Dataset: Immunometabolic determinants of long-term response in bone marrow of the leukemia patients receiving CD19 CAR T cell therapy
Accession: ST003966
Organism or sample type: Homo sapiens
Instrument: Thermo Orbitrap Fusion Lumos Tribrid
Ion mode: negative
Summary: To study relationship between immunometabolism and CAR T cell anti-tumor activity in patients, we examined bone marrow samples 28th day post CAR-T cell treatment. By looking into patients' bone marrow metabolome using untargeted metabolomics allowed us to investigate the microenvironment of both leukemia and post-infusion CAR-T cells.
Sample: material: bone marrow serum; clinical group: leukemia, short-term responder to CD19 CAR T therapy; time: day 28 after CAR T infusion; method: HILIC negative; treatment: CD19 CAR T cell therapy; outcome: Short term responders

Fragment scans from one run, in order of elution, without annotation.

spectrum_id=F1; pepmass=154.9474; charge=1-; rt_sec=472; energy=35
Mass | Relative
59.013 | 100.0
END

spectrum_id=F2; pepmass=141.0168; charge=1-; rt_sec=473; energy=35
Mass | Relative
59.013 | 100.0
END

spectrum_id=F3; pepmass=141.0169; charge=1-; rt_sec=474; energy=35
Mass | Relative
59.013 | 100.0
60.017 | 96.1
END

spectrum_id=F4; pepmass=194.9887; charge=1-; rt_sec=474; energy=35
Mass | Relative
59.013 | 41.4
68.995 | 100.0
75.008 | 4.2
101.001 | 15.7
112.985 | 25.9
END

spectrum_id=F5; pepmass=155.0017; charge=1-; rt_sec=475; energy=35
Mass | Relative
59.013 | 100.0
END

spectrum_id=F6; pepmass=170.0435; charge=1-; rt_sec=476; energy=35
Mass | Relative
59.013 | 13.0
88.040 | 100.0
END

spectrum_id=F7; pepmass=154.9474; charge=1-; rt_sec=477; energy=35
Mass | Relative
59.013 | 100.0
END

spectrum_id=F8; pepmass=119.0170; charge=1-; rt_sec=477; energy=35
Mass | Relative
59.013 | 100.0
60.017 | 9.3
61.018 | 97.9
77.054 | 76.2
78.966 | 5.1
END

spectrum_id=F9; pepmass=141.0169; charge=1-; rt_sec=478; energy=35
Mass | Relative
59.013 | 100.0
END

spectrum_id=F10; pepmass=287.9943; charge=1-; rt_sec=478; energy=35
Mass | Relative
59.013 | 100.0
END

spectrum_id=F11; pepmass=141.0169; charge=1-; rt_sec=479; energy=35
Mass | Relative
59.013 | 100.0
60.017 | 95.8
END

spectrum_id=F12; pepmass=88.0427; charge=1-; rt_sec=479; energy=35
Mass | Relative
42.035 | 0.7
44.998 | 2.4
71.013 | 0.9
88.040 | 100.0
END

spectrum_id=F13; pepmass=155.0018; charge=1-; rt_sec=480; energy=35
Mass | Relative
59.013 | 100.0
END

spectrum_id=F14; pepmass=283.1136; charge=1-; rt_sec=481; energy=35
Mass | Relative
88.040 | 100.0
112.051 | 4.8
130.062 | 12.0
END

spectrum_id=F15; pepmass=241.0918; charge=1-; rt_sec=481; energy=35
Mass | Relative
88.040 | 100.0
130.062 | 6.9
END

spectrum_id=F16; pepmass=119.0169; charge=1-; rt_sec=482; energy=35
Mass | Relative
59.013 | 100.0
END

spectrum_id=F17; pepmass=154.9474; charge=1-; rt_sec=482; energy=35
Mass | Relative
59.013 | 100.0
END

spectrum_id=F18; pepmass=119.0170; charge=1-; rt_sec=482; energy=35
Mass | Relative
59.013 | 100.0
60.017 | 11.1
61.018 | 91.5
77.054 | 27.0
END

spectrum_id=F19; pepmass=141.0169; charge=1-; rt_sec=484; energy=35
Mass | Relative
59.013 | 100.0
END

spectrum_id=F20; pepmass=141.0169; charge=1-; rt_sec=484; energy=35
Mass | Relative
59.013 | 100.0
60.017 | 95.5
END

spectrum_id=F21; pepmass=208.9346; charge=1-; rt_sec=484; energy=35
Mass | Relative
44.998 | 6.7
59.013 | 13.0
61.988 | 6.5
68.995 | 100.0
112.985 | 27.1
122.000 | 4.0
END

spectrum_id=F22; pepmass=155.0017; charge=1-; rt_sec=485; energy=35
Mass | Relative
59.013 | 100.0
END

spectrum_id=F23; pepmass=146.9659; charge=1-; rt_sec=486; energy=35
Mass | Relative
61.988 | 100.0
END

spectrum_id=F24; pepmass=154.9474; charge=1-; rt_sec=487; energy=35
Mass | Relative
59.013 | 100.0
END

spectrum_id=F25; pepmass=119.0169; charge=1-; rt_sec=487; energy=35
Mass | Relative
59.013 | 100.0
END

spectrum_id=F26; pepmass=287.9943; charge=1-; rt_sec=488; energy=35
Mass | Relative
59.013 | 100.0
END

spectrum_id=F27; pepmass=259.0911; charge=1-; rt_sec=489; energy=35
Mass | Relative
74.024 | 75.2
118.050 | 100.0
END

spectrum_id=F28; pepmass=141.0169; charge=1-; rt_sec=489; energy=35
Mass | Relative
59.013 | 100.0
END

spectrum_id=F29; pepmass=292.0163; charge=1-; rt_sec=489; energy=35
Mass | Relative
74.024 | 50.8
118.050 | 100.0
END

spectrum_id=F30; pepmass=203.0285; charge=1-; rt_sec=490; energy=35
Mass | Relative
61.988 | 100.0
74.024 | 8.3
118.050 | 4.8
END

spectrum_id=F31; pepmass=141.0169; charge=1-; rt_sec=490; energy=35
Mass | Relative
59.013 | 100.0
60.017 | 96.0
END

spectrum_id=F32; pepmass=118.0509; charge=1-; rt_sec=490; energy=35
Mass | Relative
59.013 | 100.0
END

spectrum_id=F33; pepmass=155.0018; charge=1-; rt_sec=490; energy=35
Mass | Relative
59.013 | 100.0
END

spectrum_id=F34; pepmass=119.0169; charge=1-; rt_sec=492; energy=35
Mass | Relative
59.013 | 100.0
END

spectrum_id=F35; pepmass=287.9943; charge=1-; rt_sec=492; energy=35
Mass | Relative
59.013 | 100.0
END

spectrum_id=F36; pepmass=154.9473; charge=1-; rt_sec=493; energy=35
Mass | Relative
59.013 | 100.0
END

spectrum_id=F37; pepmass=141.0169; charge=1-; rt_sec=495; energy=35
Mass | Relative
59.013 | 100.0
END

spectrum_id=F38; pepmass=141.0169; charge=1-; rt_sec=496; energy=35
Mass | Relative
59.013 | 100.0
60.017 | 95.6
END

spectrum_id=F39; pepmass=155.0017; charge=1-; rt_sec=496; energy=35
Mass | Relative
59.013 | 100.0
END

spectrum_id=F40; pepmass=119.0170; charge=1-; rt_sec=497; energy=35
Mass | Relative
59.013 | 100.0
END

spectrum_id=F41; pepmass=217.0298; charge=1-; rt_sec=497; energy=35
Mass | Relative
59.013 | 100.0
END

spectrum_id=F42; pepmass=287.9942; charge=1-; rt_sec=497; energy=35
Mass | Relative
59.013 | 100.0
END

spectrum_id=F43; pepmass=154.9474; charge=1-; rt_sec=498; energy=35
Mass | Relative
59.013 | 100.0
END

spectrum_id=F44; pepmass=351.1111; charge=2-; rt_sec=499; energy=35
Mass | Relative
96.960 | 6.1
126.055 | 17.8
130.050 | 14.6
213.124 | 34.2
257.113 | 7.4
278.069 | 8.1
279.076 | 100.0
280.080 | 9.8
351.110 | 17.7
445.107 | 27.5
END

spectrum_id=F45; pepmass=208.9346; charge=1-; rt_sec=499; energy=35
Mass | Relative
59.014 | 6.5
68.995 | 100.0
112.985 | 29.1
127.051 | 4.9
154.947 | 6.4
END

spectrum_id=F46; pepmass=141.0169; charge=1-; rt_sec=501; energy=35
Mass | Relative
59.013 | 100.0
END

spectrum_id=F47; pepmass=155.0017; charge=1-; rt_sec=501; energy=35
Mass | Relative
59.013 | 100.0
END

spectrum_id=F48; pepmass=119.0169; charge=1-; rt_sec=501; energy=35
Mass | Relative
59.013 | 100.0
END

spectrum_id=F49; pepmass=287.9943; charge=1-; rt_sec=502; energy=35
Mass | Relative
59.013 | 100.0
END

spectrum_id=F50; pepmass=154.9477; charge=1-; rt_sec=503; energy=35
Mass | Relative
59.013 | 100.0
END

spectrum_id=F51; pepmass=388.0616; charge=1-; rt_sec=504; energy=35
Mass | Relative
180.064 | 7.8
206.043 | 26.9
224.053 | 100.0
306.056 | 11.9
END

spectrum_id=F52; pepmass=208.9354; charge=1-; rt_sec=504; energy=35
Mass | Relative
59.014 | 4.8
68.995 | 100.0
112.985 | 31.6
154.947 | 4.6
END

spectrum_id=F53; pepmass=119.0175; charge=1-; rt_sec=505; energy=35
Mass | Relative
59.013 | 100.0
60.017 | 10.7
61.018 | 90.2
77.054 | 33.2
END

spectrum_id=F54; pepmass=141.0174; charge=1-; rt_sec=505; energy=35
Mass | Relative
59.013 | 100.0
END

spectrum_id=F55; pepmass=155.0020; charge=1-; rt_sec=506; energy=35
Mass | Relative
59.013 | 100.0
END

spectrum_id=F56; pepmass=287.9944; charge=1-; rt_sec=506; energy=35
Mass | Relative
59.013 | 100.0
END

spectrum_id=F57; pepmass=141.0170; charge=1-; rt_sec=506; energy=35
Mass | Relative
59.013 | 100.0
60.017 | 91.1
END

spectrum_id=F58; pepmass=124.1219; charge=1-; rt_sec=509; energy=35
Mass | Relative
41.998 | 7.9
61.988 | 4.5
66.034 | 14.1
94.029 | 11.7
124.121 | 100.0
END

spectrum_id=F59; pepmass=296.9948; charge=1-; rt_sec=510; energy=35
Mass | Relative
71.094 | 54.2
78.054 | 45.0
123.926 | 50.4
125.084 | 56.9
127.051 | 51.6
145.061 | 100.0
183.012 | 71.2
END

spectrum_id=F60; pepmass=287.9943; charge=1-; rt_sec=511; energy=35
Mass | Relative
59.013 | 100.0
END

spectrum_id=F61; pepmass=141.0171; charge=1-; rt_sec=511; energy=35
Mass | Relative
59.013 | 100.0
END

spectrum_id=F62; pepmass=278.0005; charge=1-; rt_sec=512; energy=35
Mass | Relative
74.024 | 28.5
104.035 | 100.0
END

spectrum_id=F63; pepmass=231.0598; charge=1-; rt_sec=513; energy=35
Mass | Relative
74.024 | 50.6
104.035 | 100.0
END

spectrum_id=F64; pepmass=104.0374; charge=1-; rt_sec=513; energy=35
Mass | Relative
74.024 | 100.0
104.035 | 14.9
END

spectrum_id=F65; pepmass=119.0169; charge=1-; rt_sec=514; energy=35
Mass | Relative
59.013 | 100.0
60.017 | 12.0
61.018 | 90.0
77.054 | 25.8
END

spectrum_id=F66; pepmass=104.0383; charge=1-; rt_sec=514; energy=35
Mass | Relative
74.024 | 100.0
104.035 | 15.8
END

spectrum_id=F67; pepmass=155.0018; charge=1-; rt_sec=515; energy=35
Mass | Relative
59.013 | 100.0
END

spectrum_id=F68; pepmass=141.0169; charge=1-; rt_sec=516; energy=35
Mass | Relative
59.013 | 100.0
END

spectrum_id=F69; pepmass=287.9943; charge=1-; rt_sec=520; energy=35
Mass | Relative
59.013 | 100.0
68.995 | 4.9
END

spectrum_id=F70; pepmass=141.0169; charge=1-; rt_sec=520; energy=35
Mass | Relative
59.013 | 100.0
END

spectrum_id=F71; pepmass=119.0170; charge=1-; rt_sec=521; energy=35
Mass | Relative
59.013 | 100.0
END

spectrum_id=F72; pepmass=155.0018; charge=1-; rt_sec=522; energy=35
Mass | Relative
59.013 | 100.0
END

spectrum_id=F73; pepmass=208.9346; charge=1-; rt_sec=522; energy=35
Mass | Relative
59.013 | 7.3
68.995 | 100.0
112.051 | 4.6
112.985 | 27.5
END

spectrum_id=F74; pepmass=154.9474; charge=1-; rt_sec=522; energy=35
Mass | Relative
59.013 | 100.0
END

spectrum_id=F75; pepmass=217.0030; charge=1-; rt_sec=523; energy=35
Mass | Relative
59.013 | 100.0
174.992 | 5.3
END

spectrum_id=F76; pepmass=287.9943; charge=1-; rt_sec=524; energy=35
Mass | Relative
59.013 | 100.0
68.995 | 6.1
112.985 | 5.0
143.951 | 4.2
END

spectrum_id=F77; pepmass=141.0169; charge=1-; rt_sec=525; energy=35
Mass | Relative
59.013 | 100.0
END

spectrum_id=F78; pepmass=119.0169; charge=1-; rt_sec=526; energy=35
Mass | Relative
59.013 | 100.0
END

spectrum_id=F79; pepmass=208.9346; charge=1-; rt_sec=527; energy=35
Mass | Relative
59.014 | 6.4
68.995 | 100.0
112.985 | 22.5
154.947 | 5.6
END

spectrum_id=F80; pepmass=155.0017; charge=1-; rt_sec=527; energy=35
Mass | Relative
59.013 | 100.0
END

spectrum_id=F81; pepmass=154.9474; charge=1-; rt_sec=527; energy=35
Mass | Relative
59.013 | 100.0
END

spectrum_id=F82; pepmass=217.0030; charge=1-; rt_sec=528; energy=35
Mass | Relative
59.013 | 100.0
174.992 | 5.4
END

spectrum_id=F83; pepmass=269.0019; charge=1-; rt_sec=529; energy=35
Mass | Relative
56.026 | 6.0
57.034 | 58.0
59.013 | 4.3
83.013 | 4.4
97.027 | 100.0
141.016 | 7.9
243.022 | 7.3
245.001 | 15.4
269.001 | 8.6
END

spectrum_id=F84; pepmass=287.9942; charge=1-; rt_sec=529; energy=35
Mass | Relative
59.013 | 100.0
END

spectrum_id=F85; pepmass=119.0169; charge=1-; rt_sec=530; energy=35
Mass | Relative
59.013 | 100.0
END

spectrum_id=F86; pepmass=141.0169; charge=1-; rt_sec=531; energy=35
Mass | Relative
59.013 | 100.0
END

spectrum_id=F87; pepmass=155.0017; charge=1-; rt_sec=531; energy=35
Mass | Relative
59.013 | 100.0
END

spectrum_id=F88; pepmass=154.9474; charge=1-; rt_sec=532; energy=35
Mass | Relative
59.013 | 100.0
END

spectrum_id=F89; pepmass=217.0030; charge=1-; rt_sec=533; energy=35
Mass | Relative
59.013 | 100.0
174.992 | 4.1
END

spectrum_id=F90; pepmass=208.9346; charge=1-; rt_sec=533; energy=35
Mass | Relative
59.013 | 7.5
68.995 | 100.0
112.985 | 24.1
END

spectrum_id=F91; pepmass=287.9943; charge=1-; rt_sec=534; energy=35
Mass | Relative
59.013 | 100.0
END

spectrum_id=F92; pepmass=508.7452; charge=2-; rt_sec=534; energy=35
Mass | Relative
96.009 | 43.6
113.035 | 28.2
131.082 | 21.8
173.104 | 16.5
276.630 | 14.9
491.225 | 48.3
491.727 | 14.4
499.739 | 92.3
500.240 | 31.9
508.744 | 100.0
END

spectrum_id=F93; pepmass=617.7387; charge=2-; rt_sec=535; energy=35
Mass | Relative
127.051 | 5.2
164.071 | 5.4
184.072 | 6.5
265.130 | 20.2
283.140 | 29.4
397.183 | 12.6
479.193 | 13.5
608.731 | 24.4
609.229 | 9.3
617.736 | 100.0
END

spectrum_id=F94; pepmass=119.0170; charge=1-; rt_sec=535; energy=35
Mass | Relative
59.013 | 100.0
END

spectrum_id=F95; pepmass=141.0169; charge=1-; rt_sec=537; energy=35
Mass | Relative
59.013 | 100.0
END

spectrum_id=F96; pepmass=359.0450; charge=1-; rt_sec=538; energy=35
Mass | Relative
100.040 | 19.5
140.032 | 4.9
168.027 | 100.0
359.044 | 7.5
END

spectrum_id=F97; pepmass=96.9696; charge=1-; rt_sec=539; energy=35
Mass | Relative
78.959 | 100.0
96.969 | 5.5
END

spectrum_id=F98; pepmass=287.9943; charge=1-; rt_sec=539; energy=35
Mass | Relative
59.013 | 100.0
78.959 | 33.3
96.969 | 11.8
143.951 | 4.0
168.027 | 5.4
END

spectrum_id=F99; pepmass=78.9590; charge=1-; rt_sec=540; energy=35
Mass | Relative
56.866 | 1.0
59.710 | 1.1
60.017 | 1.2
62.964 | 5.6
68.467 | 1.1
74.949 | 1.1
78.959 | 100.0
END

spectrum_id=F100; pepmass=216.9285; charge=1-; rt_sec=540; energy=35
Mass | Relative
59.013 | 31.7
78.959 | 100.0
96.969 | 84.2
END

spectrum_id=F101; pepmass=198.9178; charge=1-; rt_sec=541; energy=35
Mass | Relative
59.013 | 6.4
78.959 | 100.0
END

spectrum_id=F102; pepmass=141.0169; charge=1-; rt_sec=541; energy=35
Mass | Relative
59.013 | 100.0
END

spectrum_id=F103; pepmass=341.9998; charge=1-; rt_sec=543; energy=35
Mass | Relative
112.985 | 43.5
154.987 | 58.8
182.946 | 63.1
198.977 | 85.1
201.964 | 43.5
210.029 | 100.0
224.980 | 42.6
243.998 | 45.4
254.019 | 67.5
298.009 | 51.0
END

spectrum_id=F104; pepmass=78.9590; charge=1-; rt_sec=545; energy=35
Mass | Relative
41.095 | 3.6
43.016 | 3.4
50.728 | 4.0
53.062 | 3.3
56.113 | 3.0
60.017 | 5.2
62.964 | 7.0
64.049 | 3.8
69.478 | 3.7
78.959 | 100.0
END

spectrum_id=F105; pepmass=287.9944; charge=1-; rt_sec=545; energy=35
Mass | Relative
59.013 | 100.0
END

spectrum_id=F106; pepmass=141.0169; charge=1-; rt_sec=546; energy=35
Mass | Relative
59.013 | 100.0
END

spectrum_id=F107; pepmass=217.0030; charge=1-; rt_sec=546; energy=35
Mass | Relative
59.013 | 100.0
78.959 | 6.3
96.969 | 5.3
174.992 | 5.2
END

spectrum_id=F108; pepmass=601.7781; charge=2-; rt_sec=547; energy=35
Mass | Relative
166.062 | 17.9
173.104 | 3.9
184.072 | 25.8
202.083 | 7.9
491.225 | 7.5
554.268 | 5.6
592.770 | 25.7
593.272 | 5.3
601.775 | 100.0
983.454 | 5.0
END

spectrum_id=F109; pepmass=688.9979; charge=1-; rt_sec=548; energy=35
Mass | Relative
184.941 | 6.3
200.972 | 4.8
212.025 | 16.9
227.983 | 7.7
245.994 | 8.1
256.014 | 23.0
300.004 | 35.8
343.994 | 100.0
END

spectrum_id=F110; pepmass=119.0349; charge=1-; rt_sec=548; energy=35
Mass | Relative
59.013 | 100.0
END

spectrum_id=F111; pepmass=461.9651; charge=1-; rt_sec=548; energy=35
Mass | Relative
167.918 | 17.6
184.941 | 32.3
200.973 | 23.6
212.025 | 58.4
227.983 | 20.4
236.939 | 27.6
245.994 | 20.3
256.014 | 64.1
300.005 | 59.3
343.994 | 100.0
END

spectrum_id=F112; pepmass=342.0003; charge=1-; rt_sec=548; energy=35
Mass | Relative
139.964 | 37.6
140.971 | 46.9
154.987 | 50.6
182.946 | 52.8
198.977 | 87.4
201.964 | 45.7
210.029 | 100.0
224.980 | 43.8
254.019 | 69.3
298.009 | 55.5
END

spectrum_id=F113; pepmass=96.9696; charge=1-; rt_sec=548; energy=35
Mass | Relative
78.959 | 100.0
96.969 | 5.5
END

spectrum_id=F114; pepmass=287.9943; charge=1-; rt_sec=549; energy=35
Mass | Relative
59.013 | 100.0
END

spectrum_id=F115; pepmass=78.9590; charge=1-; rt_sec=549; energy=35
Mass | Relative
50.728 | 7.0
57.189 | 5.6
60.017 | 10.6
60.318 | 6.1
61.018 | 6.4
61.346 | 6.7
78.959 | 100.0
END

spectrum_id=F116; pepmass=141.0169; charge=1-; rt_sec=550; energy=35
Mass | Relative
59.013 | 100.0
END

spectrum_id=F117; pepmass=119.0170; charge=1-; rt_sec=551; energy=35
Mass | Relative
59.013 | 100.0
END

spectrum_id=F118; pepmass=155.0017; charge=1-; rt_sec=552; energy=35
Mass | Relative
59.013 | 100.0
END
